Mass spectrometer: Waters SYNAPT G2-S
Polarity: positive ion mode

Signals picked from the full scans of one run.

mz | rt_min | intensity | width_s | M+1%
338.9042 | 0.30 | 3.0e2 | 16 | -
185.8838 | 0.38 | 3.2e2 | 20 | -
100.9581 | 0.43 | 4.3e2 | 24 | -
357.8070 | 0.43 | 2.1e2 | 16 | -
181.9331 | 0.51 | 9.9e2 | 35 | -
367.8278 | 0.51 | 4.9e2 | 15 | -
291.8636 | 0.51 | 2.2e2 | 15 | -
365.8283 | 0.51 | 1.8e2 | 15 | -
156.0772 | 0.71 | 1.3e3 | 16 | -
560.9123 | 0.76 | 1.4e3 | 24 | -
130.0504 | 0.76 | 3.7e2 | 21 | -
210.1121 | 0.84 | 6.1e2 | 12 | -
355.0691 | 0.84 | 5.2e2 | 23 | -
137.0456 | 0.84 | 5.1e2 | 20 | -
157.0435 | 0.90 | 1.3e3 | 20 | -
173.0774 | 0.90 | 9.7e2 | 20 | -
180.1052 | 0.90 | 4.9e2 | 16 | -
112.1124 | 0.98 | 1.5e3 | 24 | -
149.0741 | 0.98 | 4.7e2 | 15 | -
130.9670 | 1.03 | 1.5e3 | 23 | -
329.8451 | 1.03 | 1.1e3 | 59 | -
360.8852 | 1.03 | 7.3e2 | 143 | -
249.0721 | 1.03 | 6.5e2 | 20 | -
179.9093 | 1.03 | 6.0e2 | 15 | -
310.8713 | 1.03 | 4.8e2 | 43 | -
267.8806 | 1.03 | 3.6e2 | 48 | -
582.8984 | 1.03 | 2.3e2 | 33 | -
158.9641 | 1.09 | 1.6e3 | 84 | -
239.8764 | 1.09 | 1.2e3 | 15 | -
324.8321 | 1.09 | 9.6e2 | 28 | -
207.9040 | 1.09 | 9.5e2 | 39 | -
402.8071 | 1.09 | 6.9e2 | 64 | -
218.8672 | 1.09 | 6.2e2 | 171 | -
364.8250 | 1.09 | 4.8e2 | 15 | -
407.0508 | 1.09 | 4.6e2 | 31 | -
437.8243 | 1.09 | 3.5e2 | 35 | -
386.8031 | 1.09 | 3.4e2 | 36 | -
297.8370 | 1.09 | 3.0e2 | 20 | -
185.8871 | 1.09 | 2.9e2 | 31 | -
408.7875 | 1.09 | 2.4e2 | 24 | -
275.8898 | 1.17 | 1.0e3 | 63 | -
276.8784 | 1.17 | 4.1e2 | 36 | -
315.8616 | 1.17 | 3.6e2 | 36 | -
492.7776 | 1.17 | 3.1e2 | 123 | -
560.9154 | 1.17 | 3.1e2 | 51 | -
252.9115 | 1.17 | 2.1e2 | 28 | -
302.9378 | 1.23 | 1.3e3 | 16 | -
234.9504 | 1.23 | 1.1e3 | 20 | -
321.8783 | 1.23 | 9.0e2 | 28 | -
215.9026 | 1.23 | 7.4e2 | 16 | -
104.9930 | 1.23 | 5.9e2 | 16 | -
221.9192 | 1.23 | 4.4e2 | 24 | -
242.8859 | 1.23 | 3.7e2 | 44 | -
387.8105 | 1.23 | 3.3e2 | 28 | -
349.8828 | 1.23 | 3.1e2 | 16 | -
180.9744 | 1.23 | 2.9e2 | 16 | -
383.8487 | 1.23 | 2.8e2 | 28 | -
241.8914 | 1.23 | 2.8e2 | 36 | -
361.8305 | 1.23 | 2.6e2 | 28 | -
256.8985 | 1.23 | 2.2e2 | 28 | -
309.8504 | 1.23 | 2.2e2 | 28 | -
417.7771 | 1.23 | 2.1e2 | 72 | -
155.9747 | 1.31 | 1.6e3 | 24 | -
131.9507 | 1.31 | 1.5e3 | 16 | -
172.9783 | 1.31 | 1.2e3 | 24 | -
228.9327 | 1.31 | 1.0e3 | 24 | -
385.8478 | 1.31 | 5.7e2 | 24 | -
283.8882 | 1.31 | 5.0e2 | 28 | -
254.8986 | 1.31 | 4.7e2 | 56 | -
116.9282 | 1.31 | 4.2e2 | 21 | -
157.9742 | 1.31 | 3.8e2 | 36 | -
213.8899 | 1.31 | 3.4e2 | 28 | -
103.9559 | 1.31 | 2.9e2 | 28 | -
289.9016 | 1.31 | 2.3e2 | 36 | -
335.8632 | 1.36 | 1.2e3 | 187 | -
362.9261 | 1.36 | 6.8e2 | 64 | -
256.9285 | 1.36 | 5.2e2 | 56 | -
397.8317 | 1.36 | 4.2e2 | 72 | -
424.7871 | 1.36 | 3.4e2 | 43 | -
386.8380 | 1.36 | 3.1e2 | 44 | -
230.9284 | 1.36 | 2.8e2 | 52 | -
467.7975 | 1.36 | 2.7e2 | 36 | -
390.8245 | 1.36 | 2.1e2 | 28 | -
313.8821 | 1.44 | 9.8e2 | 43 | -
286.8839 | 1.44 | 4.0e2 | 67 | -
318.8587 | 1.44 | 3.7e2 | 31 | -
393.8219 | 1.44 | 3.1e2 | 59 | -
195.8863 | 1.44 | 2.9e2 | 87 | -
475.8090 | 1.44 | 2.7e2 | 88 | -
218.9367 | 1.44 | 2.6e2 | 23 | -
263.8724 | 1.44 | 2.4e2 | 67 | -
193.9322 | 1.44 | 2.4e2 | 36 | -
345.8490 | 1.44 | 2.4e2 | 20 | -
302.0771 | 1.44 | 2.3e2 | 28 | -
473.8325 | 1.44 | 2.2e2 | 44 | -
181.0273 | 1.50 | 6.0e2 | 33 | -
340.8410 | 1.50 | 5.6e2 | 31 | -
134.9419 | 1.50 | 4.9e2 | 20 | -
469.7929 | 1.50 | 3.9e2 | 64 | -
166.9332 | 1.50 | 3.6e2 | 67 | -
